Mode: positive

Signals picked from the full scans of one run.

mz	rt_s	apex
770.603	996	4.2e1
447.332	997	1.3e2
551.507	997	1.2e2
547.466	997	1.0e2
581.559	997	9.8e1
624.610	997	9.7e1
698.585	997	8.5e1
671.552	997	8.5e1
393.308	997	7.9e1
682.582	997	7.9e1
555.431	997	7.8e1
638.638	997	6.6e1
747.550	997	5.5e1
660.461	997	5.1e1
366.309	997	8.8e1
583.480	997	8.2e1
663.623	997	6.4e1
716.523	997	6.0e1
102.090	997	5.0e1
195.121	997	3.6e1
521.453	998	1.1e2
481.415	998	1.0e2
627.507	998	9.5e1
463.378	998	9.5e1
512.491	998	9.3e1
609.592	998	9.3e1
635.593	998	8.9e1
516.423	998	6.4e1
420.356	998	4.2e1
570.579	998	4.1e1
531.413	999	1.3e2
507.445	999	1.0e2
495.445	999	1.0e2
543.427	999	9.9e1
575.507	999	9.3e1
684.584	999	9.2e1
463.383	999	9.1e1
643.536	999	9.0e1
477.398	999	7.8e1
419.342	999	7.1e1
462.392	999	5.8e1
444.340	999	5.3e1
556.565	999	4.7e1
651.640	999	4.5e1
567.542	999	1.1e2
598.493	999	1.1e2
415.283	999	9.2e1
459.341	999	8.6e1
672.601	999	8.4e1
425.366	999	7.1e1
611.589	999	6.6e1
533.350	999	6.3e1
457.329	999	6.1e1
669.555	999	5.9e1
597.590	999	5.2e1
702.659	999	4.8e1
353.284	999	3.4e1
577.519	1000	1.2e2
591.529	1000	1.1e2
537.498	1000	1.0e2
475.374	1000	8.7e1
798.558	1000	7.2e1
484.466	1000	5.5e1
456.422	1000	5.5e1
768.648	1000	4.5e1
542.417	1000	1.2e2
487.365	1000	1.1e2
481.423	1000	1.1e2
261.144	1000	9.5e1
702.508	1000	9.0e1
437.365	1000	8.9e1
559.480	1000	8.1e1
746.550	1000	7.4e1
791.569	1000	3.9e1
331.198	1000	3.3e1
447.339	1001	1.1e2
569.448	1001	1.1e2
521.463	1001	1.1e2
429.234	1001	9.7e1
676.643	1001	8.7e1
688.645	1001	6.2e1
567.432	1001	5.8e1
113.132	1001	3.3e1
380.311	1001	8.5e1
652.636	1001	7.8e1
663.448	1001	6.9e1
471.349	1001	4.9e1
718.672	1001	4.3e1
498.388	1002	1.3e2
379.295	1002	1.3e2
468.370	1002	1.1e2
610.595	1002	1.1e2
638.619	1002	9.9e1
509.467	1002	8.6e1
372.310	1002	7.8e1
429.229	1002	7.6e1
467.417	1002	6.8e1
597.491	1002	6.5e1
624.509	1002	6.4e1
402.287	1002	4.9e1
352.294	1002	4.9e1
720.686	1002	4.1e1
382.321	1002	3.8e1
496.465	1002	1.2e2
587.491	1002	1.0e2
589.520	1002	1.0e2
629.521	1002	9.9e1
657.532	1002	9.9e1
481.417	1002	9.7e1
498.488	1002	8.7e1
397.328	1002	7.3e1
783.543	1002	6.9e1
597.599	1002	5.2e1
426.385	1002	4.8e1
652.529	1002	4.5e1
687.496	1002	4.3e1
519.445	1003	9.5e1
596.486	1003	7.7e1
502.407	1003	7.6e1
489.320	1003	7.4e1
688.635	1003	6.1e1
407.322	1003	5.4e1
745.568	1003	5.2e1
355.290	1003	4.4e1
513.507	1003	4.2e1
674.484	1003	4.0e1
644.452	1003	3.9e1
615.498	1003	1.4e2
563.507	1003	1.3e2
551.511	1003	1.2e2
438.378	1003	1.1e2
645.583	1003	7.1e1
355.283	1003	4.5e1
611.605	1003	4.4e1
417.307	1003	4.0e1
577.527	1004	1.1e2
530.437	1004	9.9e1
650.629	1004	9.4e1
436.370	1004	9.1e1
703.525	1004	7.3e1
718.682	1004	5.3e1
368.302	1004	4.5e1
639.637	1004	4.3e1
556.438	1004	1.3e2
523.475	1004	1.3e2
700.534	1004	1.2e2
682.583	1004	7.2e1
637.618	1004	7.0e1
460.362	1004	5.0e1
369.306	1004	4.8e1
730.674	1004	4.8e1
558.464	1005	1.1e2
507.447	1005	9.9e1
659.499	1005	8.1e1
475.380	1005	8.0e1
667.541	1005	7.3e1
446.325	1005	6.1e1
442.335	1005	3.9e1
689.644	1005	3.8e1
495.442	1005	9.8e1
559.466	1005	9.3e1
366.305	1005	8.4e1
423.338	1005	8.3e1
498.481	1005	8.3e1
501.385	1005	8.0e1
671.554	1005	7.7e1
468.434	1005	7.6e1
686.619	1005	7.1e1
660.476	1005	5.6e1
688.644	1005	5.1e1
409.341	1005	4.4e1
389.277	1005	4.0e1
491.410	1006	1.1e2
664.643	1006	1.0e2
488.392	1006	7.4e1
502.415	1006	6.6e1
772.583	1006	6.2e1
663.619	1006	6.1e1
804.552	1006	5.7e1
555.548	1006	5.5e1
833.609	1006	3.5e1
579.534	1006	1.3e2
557.438	1006	1.2e2
565.525	1006	1.2e2
509.463	1006	1.0e2
453.398	1006	9.8e1
479.412	1006	9.7e1
674.626	1006	9.3e1
490.413	1006	9.3e1
451.375	1006	8.6e1
515.408	1006	7.5e1
354.277	1006	5.9e1
405.303	1006	5.5e1
584.595	1006	4.0e1
834.602	1006	3.8e1
477.401	1007	9.1e1
635.601	1007	8.2e1
381.316	1007	6.9e1
583.582	1007	6.8e1
652.538	1007	6.6e1
729.587	1007	6.1e1
751.496	1007	5.1e1
560.485	1007	1.4e2
512.397	1007	1.3e2
424.354	1007	1.2e2
547.477	1007	1.1e2
466.407	1007	1.1e2
273.166	1007	8.8e1
652.635	1007	8.6e1
706.670	1007	6.1e1
527.515	1007	5.0e1
870.691	1007	4.9e1
695.554	1007	4.7e1
358.259	1007	3.5e1
584.478	1008	1.2e2
493.426	1008	1.1e2
677.625	1008	6.9e1
661.617	1008	6.3e1
790.561	1008	5.5e1
791.563	1008	4.8e1
412.372	1008	4.1e1
355.290	1008	3.7e1
636.613	1008	1.4e2
605.549	1008	1.3e2
561.489	1008	1.0e2
449.366	1008	9.7e1
746.547	1008	9.0e1
411.343	1008	7.3e1
624.508	1008	6.6e1
352.301	1008	4.8e1
705.671	1008	3.9e1
756.578	1008	3.7e1
628.524	1009	1.4e2
684.558	1009	1.3e2
577.515	1009	1.3e2
650.617	1009	1.3e2
549.491	1009	1.1e2
558.471	1009	1.1e2
626.531	1009	1.1e2
371.288	1009	1.0e2
545.447	1009	9.9e1
726.608	1009	7.6e1
425.365	1009	6.6e1
747.535	1009	6.2e1
403.291	1009	5.7e1
291.250	1009	4.8e1
864.230	1009	4.5e1
574.509	1009	1.4e2
593.550	1009	1.3e2
642.542	1009	1.2e2
499.384	1009	9.9e1
423.345	1009	9.2e1
498.482	1009	8.1e1
658.610	1009	7.3e1
497.466	1009	6.8e1
745.572	1009	6.5e1
742.585	1009	6.4e1
789.592	1009	6.2e1
460.359	1009	5.4e1
352.294	1009	5.2e1
694.579	1009	5.0e1
854.204	1009	4.2e1
518.448	1010	1.2e2
540.520	1010	1.2e2
619.567	1010	1.1e2
521.457	1010	1.1e2
517.413	1010	1.1e2
497.376	1010	7.3e1
367.300	1010	6.2e1
865.233	1010	5.7e1
480.428	1010	1.4e2
646.594	1010	1.4e2
648.603	1010	1.3e2
537.494	1010	1.2e2
702.520	1010	1.2e2
519.441	1010	1.1e2
513.402	1010	1.0e2
676.637	1010	9.4e1
654.544	1010	9.2e1
539.519	1010	8.9e1
712.596	1010	8.8e1
516.423	1010	8.3e1
641.516	1010	7.8e1
704.667	1010	6.3e1
583.452	1010	5.7e1
784.611	1010	4.8e1
674.616	1011	1.0e2
455.382	1011	9.3e1
633.584	1011	8.2e1
616.446	1011	7.8e1
516.430	1011	7.8e1
462.389	1011	7.0e1
495.348	1011	6.3e1
402.283	1011	5.9e1
689.637	1011	5.7e1
369.303	1011	4.7e1
355.282	1011	3.8e1
591.543	1011	1.2e2
662.621	1011	1.1e2
479.415	1011	1.1e2
585.471	1011	1.0e2
544.456	1011	9.9e1
581.557	1011	9.6e1
366.313	1011	8.6e1
490.420	1011	8.1e1
682.586	1011	8.1e1
728.556	1011	7.2e1
484.474	1011	6.8e1
693.588	1011	6.8e1
788.583	1011	6.1e1
705.488	1011	6.1e1
470.453	1011	6.0e1
182.189	1011	3.9e1
679.420	1011	3.6e1
322.288	1011	3.4e1
609.579	1012	1.1e2
473.360	1012	8.6e1
403.295	1012	6.4e1
533.347	1012	6.1e1
541.128	1012	5.6e1
519.124	1012	5.1e1
368.302	1012	4.9e1
215.121	1012	3.8e1
480.421	1012	1.4e2
642.564	1012	1.1e2
568.450	1012	1.1e2
466.406	1012	9.0e1
540.145	1012	7.8e1
663.443	1012	6.1e1
738.637	1012	5.5e1
557.075	1012	4.6e1
336.288	1012	4.4e1
640.542	1013	1.0e2
526.517	1013	9.7e1
746.536	1013	8.4e1
692.658	1013	7.2e1
427.379	1013	6.9e1
555.436	1013	6.7e1
625.505	1013	6.6e1
448.372	1013	6.4e1
652.647	1013	6.1e1
717.532	1013	5.9e1
422.361	1013	5.8e1
457.338	1013	5.7e1
434.355	1013	5.1e1
613.167	1013	4.2e1
553.517	1013	1.1e2
624.607	1013	1.1e2
453.393	1013	7.9e1
567.440	1013	6.3e1
611.599	1013	6.0e1
417.307	1013	4.9e1
660.608	1014	1.3e2
519.435	1014	1.1e2
478.416	1014	1.1e2
550.161	1014	6.6e1
500.395	1014	6.3e1
649.621	1014	5.9e1
565.514	1014	1.3e2
537.486	1014	1.3e2
595.575	1014	1.1e2
674.631	1014	1.1e2
544.452	1014	1.1e2
617.554	1014	9.5e1
466.413	1014	9.2e1
392.287	1014	8.8e1
699.572	1014	8.2e1
435.350	1014	7.6e1
313.229	1014	6.7e1
474.385	1014	6.5e1
377.293	1014	4.8e1
412.366	1014	4.2e1
420.341	1014	4.2e1
444.328	1014	3.7e1
593.560	1015	1.4e2
605.550	1015	1.2e2
531.438	1015	1.1e2
598.509	1015	9.9e1
679.644	1015	6.0e1
406.326	1015	4.4e1
571.445	1015	1.3e2
535.471	1015	1.3e2
579.542	1015	1.2e2
581.547	1015	1.2e2
495.436	1015	1.0e2
567.546	1015	1.0e2
676.631	1015	1.0e2
451.380	1015	9.6e1
380.312	1015	8.1e1
740.610	1015	8.0e1
488.385	1015	7.3e1
651.515	1015	6.1e1
291.246	1015	5.3e1
540.524	1016	1.2e2
335.271	1016	1.1e2
643.533	1016	1.0e2
475.375	1016	8.1e1
788.571	1016	6.1e1
529.411	1016	1.3e2
545.450	1016	9.6e1
